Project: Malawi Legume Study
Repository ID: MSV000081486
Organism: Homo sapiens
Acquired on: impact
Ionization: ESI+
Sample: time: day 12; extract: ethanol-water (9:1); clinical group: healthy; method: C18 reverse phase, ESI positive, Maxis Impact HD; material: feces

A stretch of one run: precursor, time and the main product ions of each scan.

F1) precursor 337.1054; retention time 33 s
[[166.083,5]  [169.097,7]  [188.012,5]  [189.005,8]  [195.106,6]  [202.970,5]  [209.129,5]  [217.050,5]  [239.037,5]  [240.082,4]  [246.916,8]  [249.062,5]  [254.990,7]  [258.962,5]  [273.912,6]  [283.952,9]  [285.800,8]  [301.012,5]  [301.864,7]  [310.919,5]  [317.219,5]  [331.209,6]  [337.102,100]]

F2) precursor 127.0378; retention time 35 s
[[81.070,6]  [83.059,4]  [84.041,4]  [84.959,29]  [86.957,6]  [97.021,8]  [100.078,8]  [102.971,4]  [117.933,4]  [120.981,6]  [127.039,100]]

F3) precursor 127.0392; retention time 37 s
[[84.044,3]  [84.961,20]  [99.043,3]  [105.023,5]  [109.023,5]  [127.038,100]]

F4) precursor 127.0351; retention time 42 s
[[84.962,15]  [102.949,4]  [102.971,5]  [109.028,6]  [114.025,3]  [117.985,4]  [118.036,3]  [120.981,6]  [127.038,100]]

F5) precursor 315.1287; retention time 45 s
[[105.030,12]  [116.072,6]  [137.028,9]  [141.064,6]  [149.026,8]  [149.058,100]  [150.061,13]  [155.104,7]  [157.897,5]  [173.122,7]  [202.985,9]  [209.077,9]  [210.260,7]  [216.125,7]  [225.103,6]  [229.008,6]  [248.869,5]  [255.026,7]  [258.998,9]  [297.028,12]  [299.259,7]  [313.109,7]]

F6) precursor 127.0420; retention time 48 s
[[79.054,4]  [84.048,4]  [84.960,47]  [86.967,5]  [102.971,6]  [127.038,100]]

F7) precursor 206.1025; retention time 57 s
[[84.081,2]  [118.063,8]  [118.943,2]  [132.083,4]  [143.070,5]  [144.077,6]  [145.084,4]  [146.060,45]  [146.993,2]  [159.088,4]  [160.096,4]  [164.967,2]  [170.058,4]  [177.018,4]  [180.994,2]  [188.070,100]  [189.070,16]  [190.074,2]  [198.021,2]  [199.141,3]]

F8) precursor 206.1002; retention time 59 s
[[116.034,4]  [117.058,3]  [118.064,11]  [119.068,3]  [130.067,3]  [132.075,9]  [142.068,3]  [143.048,2]  [143.076,3]  [144.080,6]  [146.063,36]  [147.066,5]  [149.058,3]  [159.091,13]  [160.090,3]  [166.001,3]  [170.055,5]  [170.964,3]  [188.071,100]  [189.076,18]  [190.075,4]  [206.102,3]]

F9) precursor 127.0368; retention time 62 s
[[84.044,8]  [84.961,16]  [85.028,4]  [102.947,5]  [105.006,3]  [108.042,3]  [109.028,4]  [119.999,5]  [120.978,11]  [122.039,5]  [127.039,100]]

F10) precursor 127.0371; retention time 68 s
[[84.959,37]  [86.953,4]  [102.963,4]  [127.038,100]]

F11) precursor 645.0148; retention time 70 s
[[151.042,22]  [219.022,24]  [257.952,30]  [303.952,29]  [319.042,22]  [357.227,30]  [361.055,47]  [368.332,22]  [378.887,29]  [383.468,45]  [396.453,33]  [406.813,28]  [421.327,36]  [447.804,30]  [448.849,24]  [453.838,39]  [456.127,29]  [472.840,30]  [476.546,45]  [477.013,38]  [488.976,25]  [498.529,41]  [506.401,26]  [507.331,26]  [510.855,34]  [513.141,28]  [522.854,25]  [551.551,36]  [565.434,34]  [567.218,46]  [567.988,28]  [569.155,24]  [601.917,25]  [622.029,24]  [625.266,33]  [645.014,100]]

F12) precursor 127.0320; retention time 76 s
[[81.071,22]  [84.958,100]  [102.969,73]  [105.022,34]  [109.019,23]  [124.043,27]]

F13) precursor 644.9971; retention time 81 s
[[126.057,46]  [183.997,54]  [214.844,42]  [256.145,68]  [258.030,36]  [307.069,58]  [308.808,60]  [331.219,46]  [334.102,50]  [347.353,40]  [351.994,62]  [370.093,34]  [372.892,100]  [377.151,64]  [396.280,50]  [407.940,42]  [411.384,68]  [440.949,40]  [464.280,48]  [477.742,50]  [506.875,44]  [513.542,68]  [525.752,34]  [536.117,42]  [539.020,44]  [545.266,36]  [549.069,38]  [559.386,44]  [559.902,48]  [565.041,48]  [574.060,56]  [597.299,50]  [614.278,58]  [622.006,44]  [625.445,36]  [643.193,34]]

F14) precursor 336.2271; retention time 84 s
[[121.064,9]  [124.033,7]  [126.062,16]  [155.895,7]  [173.006,13]  [182.119,12]  [186.931,6]  [186.975,7]  [198.956,7]  [206.113,10]  [207.009,8]  [221.102,10]  [258.085,12]  [258.174,7]  [260.050,12]  [267.033,10]  [267.167,7]  [268.039,8]  [275.133,17]  [277.221,7]  [285.935,9]  [311.033,8]  [314.209,8]  [314.780,9]  [314.881,9]  [331.210,8]  [332.880,8]  [336.223,100]]

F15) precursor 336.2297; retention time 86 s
[[85.029,21]  [140.057,29]  [140.991,30]  [147.075,22]  [194.008,41]  [206.114,100]  [207.115,46]  [215.974,28]  [218.971,37]  [223.959,23]  [237.033,30]  [245.026,23]  [250.947,33]  [277.219,27]  [280.948,26]  [301.056,21]  [309.135,23]  [314.223,26]  [316.900,35]  [317.205,28]  [319.107,27]  [319.199,35]  [326.125,34]  [331.212,20]  [332.218,22]  [334.172,21]  [334.333,23]]

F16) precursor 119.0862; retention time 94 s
[[96.994,33]  [100.074,28]  [119.086,100]]

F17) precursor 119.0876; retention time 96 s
[[96.994,67]  [100.075,45]  [119.086,100]]

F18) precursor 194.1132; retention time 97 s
[[89.062,5]  [107.959,5]  [113.965,6]  [125.060,7]  [135.042,27]  [143.154,6]  [146.966,7]  [152.024,8]  [153.129,6]  [172.975,4]  [188.971,5]  [194.115,100]]

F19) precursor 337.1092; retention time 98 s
[[188.169,7]  [193.008,5]  [194.107,3]  [197.211,5]  [206.117,31]  [207.117,6]  [225.128,5]  [228.012,5]  [254.932,3]  [257.031,3]  [258.065,7]  [261.034,3]  [293.910,3]  [311.193,2]  [313.193,3]  [333.895,3]  [335.305,2]  [337.106,100]]

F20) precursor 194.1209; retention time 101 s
[[109.065,40]  [116.968,35]  [131.026,59]  [135.042,100]  [143.092,54]  [150.938,29]  [160.048,64]  [169.962,27]  [172.974,33]  [175.028,40]  [188.974,52]]

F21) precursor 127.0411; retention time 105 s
[[84.960,66]  [86.954,4]  [91.053,6]  [101.058,4]  [102.955,3]  [102.970,15]  [108.045,6]  [112.026,6]  [120.981,18]  [127.039,100]]

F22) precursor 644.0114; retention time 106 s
[[80.947,8]  [214.937,7]  [253.069,5]  [325.977,6]  [369.848,10]  [380.886,8]  [382.777,5]  [410.203,7]  [410.954,7]  [415.140,6]  [427.033,5]  [433.244,5]  [440.459,8]  [470.905,5]  [472.935,6]  [475.397,8]  [479.931,7]  [497.015,5]  [501.585,11]  [501.999,5]  [523.509,7]  [525.511,7]  [539.105,7]  [544.805,5]  [558.199,7]  [561.091,7]  [586.113,9]  [596.231,6]  [604.259,5]  [622.033,6]  [622.215,6]  [626.222,5]  [630.087,7]  [640.765,5]  [641.508,5]  [644.009,100]]

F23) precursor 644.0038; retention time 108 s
[[247.080,47]  [305.947,62]  [306.179,34]  [308.987,43]  [312.158,40]  [316.025,36]  [325.987,64]  [327.877,64]  [331.005,40]  [339.933,68]  [340.048,100]  [381.100,62]  [388.916,40]  [408.947,34]  [415.151,43]  [431.932,38]  [437.696,72]  [464.848,51]  [475.117,43]  [478.130,47]  [499.083,40]  [517.243,36]  [518.132,34]  [520.905,36]  [544.492,51]  [546.837,57]  [553.708,47]  [555.324,45]  [555.517,77]  [559.559,36]  [564.095,64]  [582.995,45]  [599.139,53]  [622.512,49]  [642.351,36]]

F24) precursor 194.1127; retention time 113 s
[[86.101,11]  [109.961,7]  [133.062,6]  [135.045,26]  [136.046,6]  [141.963,7]  [154.993,6]  [188.919,8]  [194.117,100]]

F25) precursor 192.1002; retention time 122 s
[[86.098,4]  [120.078,6]  [133.064,5]  [133.099,6]  [139.075,3]  [144.062,6]  [144.957,5]  [150.091,8]  [155.035,7]  [167.983,9]  [192.101,100]]

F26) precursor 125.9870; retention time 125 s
[[84.034,8]  [84.960,100]  [85.028,10]  [97.026,10]  [99.001,9]  [102.970,12]  [108.062,9]]

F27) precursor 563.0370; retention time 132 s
[[97.029,6]  [101.981,9]  [179.006,6]  [211.945,8]  [233.097,7]  [271.031,10]  [277.064,7]  [291.098,6]  [293.013,100]  [294.017,19]  [295.011,18]  [307.014,5]  [311.022,5]  [344.997,11]  [368.283,5]  [410.017,5]  [414.978,7]  [417.042,9]  [422.981,5]  [431.076,5]  [431.958,5]  [453.969,4]  [458.193,4]  [460.977,4]  [461.998,4]  [462.932,7]  [465.099,5]  [467.029,4]  [480.964,4]  [486.061,8]  [490.522,6]  [503.167,4]  [520.031,5]  [532.162,4]  [537.976,4]  [547.092,5]]

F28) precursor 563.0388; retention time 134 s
[[86.094,2]  [208.096,3]  [218.027,4]  [220.065,2]  [228.131,2]  [231.992,3]  [233.148,3]  [237.111,3]  [246.084,2]  [270.916,2]  [271.031,11]  [273.023,3]  [273.109,3]  [292.090,2]  [292.853,2]  [292.936,5]  [293.014,100]  [293.850,4]  [294.018,16]  [295.009,8]  [303.188,2]  [311.026,10]  [339.216,2]  [344.981,2]  [353.062,3]  [357.184,2]  [363.008,4]  [390.128,2]  [403.983,2]  [413.002,3]  [433.914,4]  [450.989,2]  [462.013,3]  [474.128,3]  [493.142,2]  [528.221,3]]

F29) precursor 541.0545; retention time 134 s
[[92.052,5]  [108.012,4]  [111.077,4]  [116.029,5]  [116.072,3]  [156.013,48]  [157.015,8]  [175.079,5]  [177.978,4]  [182.004,3]  [191.032,3]  [220.104,3]  [222.072,3]  [244.135,4]  [254.000,4]  [256.142,3]  [271.031,100]  [271.116,3]  [272.035,30]  [273.029,13]  [274.018,6]  [301.035,4]  [304.203,5]  [308.193,4]  [340.864,3]  [346.966,3]  [353.167,3]  [381.651,4]  [396.063,4]  [473.664,4]  [486.386,3]  [507.397,5]  [515.455,3]  [516.880,3]  [520.621,3]  [534.200,4]]

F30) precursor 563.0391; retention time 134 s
[[112.090,8]  [153.001,8]  [156.014,6]  [157.013,13]  [217.051,6]  [271.025,6]  [292.966,7]  [293.012,100]  [294.016,36]  [311.028,7]  [314.969,11]  [324.077,6]  [334.073,7]  [345.005,9]  [364.973,5]  [375.254,6]  [384.154,8]  [394.159,5]  [408.498,10]  [409.041,7]  [409.987,5]  [417.167,5]  [432.057,8]  [434.223,6]  [438.937,6]  [444.739,8]  [464.438,10]  [467.705,8]  [475.188,6]  [477.000,5]  [502.597,6]  [505.904,6]  [507.468,8]  [521.130,7]  [528.985,7]  [561.333,6]]

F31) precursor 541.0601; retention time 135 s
[[156.012,53]  [157.015,9]  [177.979,5]  [186.082,6]  [187.099,6]  [210.945,8]  [213.122,14]  [219.955,7]  [223.949,8]  [233.029,6]  [254.090,6]  [270.977,5]  [271.031,100]  [272.029,12]  [273.025,12]  [288.922,5]  [291.160,6]  [306.188,7]  [342.140,6]  [347.425,9]  [377.052,6]  [377.842,7]  [378.177,5]  [389.174,8]  [393.143,9]  [405.474,7]  [442.223,5]  [459.245,5]  [461.915,6]  [465.546,10]  [472.540,8]  [477.023,5]  [484.448,7]  [526.239,5]  [529.215,6]  [539.395,9]]

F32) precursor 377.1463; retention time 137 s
[[79.053,10]  [86.086,8]  [143.030,8]  [145.075,8]  [167.082,9]  [172.094,7]  [174.075,8]  [180.110,8]  [183.868,7]  [195.118,8]  [200.078,8]  [210.996,10]  [241.937,8]  [242.088,18]  [243.045,15]  [243.087,61]  [249.061,10]  [258.018,11]  [262.116,10]  [270.173,10]  [276.146,8]  [278.072,10]  [280.908,11]  [284.017,10]  [285.123,11]  [286.134,12]  [311.091,10]  [315.084,10]  [318.348,10]  [322.034,9]  [331.175,10]  [331.223,16]  [348.993,8]  [360.066,8]  [375.198,8]  [377.151,100]]

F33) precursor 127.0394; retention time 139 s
[[84.960,20]  [99.959,6]  [102.971,26]  [108.040,5]  [120.983,9]  [127.039,100]]

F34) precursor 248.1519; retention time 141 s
[[86.094,5]  [110.098,10]  [112.113,19]  [113.069,9]  [118.084,5]  [119.049,8]  [120.055,7]  [123.080,4]  [129.141,11]  [131.047,5]  [134.012,4]  [149.011,5]  [155.118,23]  [158.133,6]  [166.100,4]  [169.104,5]  [171.023,5]  [183.080,4]  [197.056,6]  [197.095,8]  [203.226,5]  [204.218,5]  [211.113,6]  [212.163,6]  [215.027,7]  [215.968,5]  [218.123,5]  [220.061,5]  [225.091,77]  [226.093,17]  [227.065,10]  [229.203,14]  [230.141,4]  [230.208,5]  [237.061,6]  [248.153,100]]

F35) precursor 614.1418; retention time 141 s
[[161.059,27]  [209.068,30]  [221.086,33]  [235.032,31]  [284.058,29]  [289.001,32]  [295.118,27]  [299.320,34]  [300.159,29]  [337.071,33]  [346.663,27]  [347.088,29]  [370.895,32]  [372.313,29]  [396.996,30]  [406.878,27]  [409.072,27]  [425.103,29]  [427.654,32]  [428.423,29]  [439.104,29]  [478.152,30]  [479.093,52]  [483.064,45]  [491.096,36]  [494.082,30]  [496.210,34]  [498.107,43]  [509.108,51]  [527.103,40]  [558.981,29]  [578.153,33]  [580.171,37]  [595.172,53]  [599.139,100]  [600.140,47]]

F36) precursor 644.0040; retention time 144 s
[[169.064,9]  [174.885,13]  [175.011,8]  [179.092,12]  [273.107,10]  [278.080,8]  [286.996,9]  [289.152,7]  [303.023,9]  [310.077,7]  [314.171,8]  [367.933,9]  [371.837,7]  [383.926,7]  [388.886,8]  [388.959,10]  [393.017,11]  [406.917,7]  [432.293,7]  [442.182,10]  [447.938,9]  [473.072,7]  [478.211,8]  [485.046,9]  [487.563,8]  [489.030,10]  [491.035,7]  [501.241,10]  [506.047,7]  [513.282,7]  [513.798,9]  [516.602,9]  [594.692,7]  [604.901,8]  [641.494,10]  [644.013,100]]

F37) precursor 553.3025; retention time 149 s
[[166.142,8]  [167.117,9]  [171.148,11]  [173.146,6]  [181.093,7]  [188.064,8]  [263.075,6]  [271.072,8]  [283.046,8]  [312.943,8]  [338.888,8]  [339.212,7]  [363.438,8]  [363.953,9]  [371.020,7]  [373.176,6]  [388.227,8]  [389.016,6]  [391.138,6]  [415.015,11]  [418.377,7]  [428.829,8]  [443.136,8]  [451.544,7]  [452.682,9]  [472.235,10]  [473.041,8]  [475.728,8]  [488.250,9]  [496.908,10]  [497.141,10]  [504.526,6]  [509.834,10]  [525.682,11]  [550.280,8]  [553.301,100]]

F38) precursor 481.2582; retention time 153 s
[[94.072,5]  [132.041,6]  [137.060,5]  [140.030,7]  [182.077,6]  [197.049,7]  [203.019,5]  [216.109,6]  [230.115,7]  [235.012,5]  [235.091,8]  [243.058,7]  [252.944,9]  [266.926,7]  [271.047,5]  [272.959,5]  [288.013,8]  [293.216,10]  [323.686,6]  [337.109,17]  [341.053,10]  [342.958,6]  [346.431,10]  [356.336,8]  [370.083,6]  [383.220,6]  [387.230,9]  [402.128,9]  [409.092,8]  [412.210,6]  [415.686,8]  [426.085,7]  [460.194,5]  [471.982,5]  [475.156,7]  [481.263,100]]

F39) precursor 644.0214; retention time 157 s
[[169.011,34]  [171.003,43]  [182.994,37]  [187.066,100]  [204.107,29]  [207.061,31]  [213.121,59]  [213.921,31]  [250.960,32]  [319.152,29]  [325.236,32]  [389.066,37]  [408.171,29]  [414.510,54]  [427.673,29]  [428.884,29]  [438.140,31]  [441.120,41]  [442.936,49]  [446.968,41]  [463.986,53]  [475.728,29]  [507.897,29]  [519.462,49]  [526.678,35]  [535.746,43]  [541.455,40]  [546.058,40]  [551.706,31]  [555.971,40]  [584.901,38]  [594.811,35]  [598.107,53]  [624.269,37]  [626.236,35]  [640.986,72]]

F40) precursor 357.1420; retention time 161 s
[[122.037,7]  [143.003,8]  [193.011,6]  [227.038,6]  [227.075,7]  [227.139,5]  [238.107,4]  [247.932,9]  [250.096,6]  [255.064,5]  [263.128,10]  [286.171,9]  [288.922,6]  [296.031,5]  [297.107,4]  [309.180,5]  [312.988,7]  [314.208,5]  [316.174,6]  [317.061,8]  [318.996,6]  [325.184,8]  [328.227,6]  [330.127,5]  [333.000,6]  [334.035,6]  [337.201,5]  [340.893,7]  [347.106,10]  [349.657,6]  [355.202,7]  [355.280,13]  [357.140,100]]
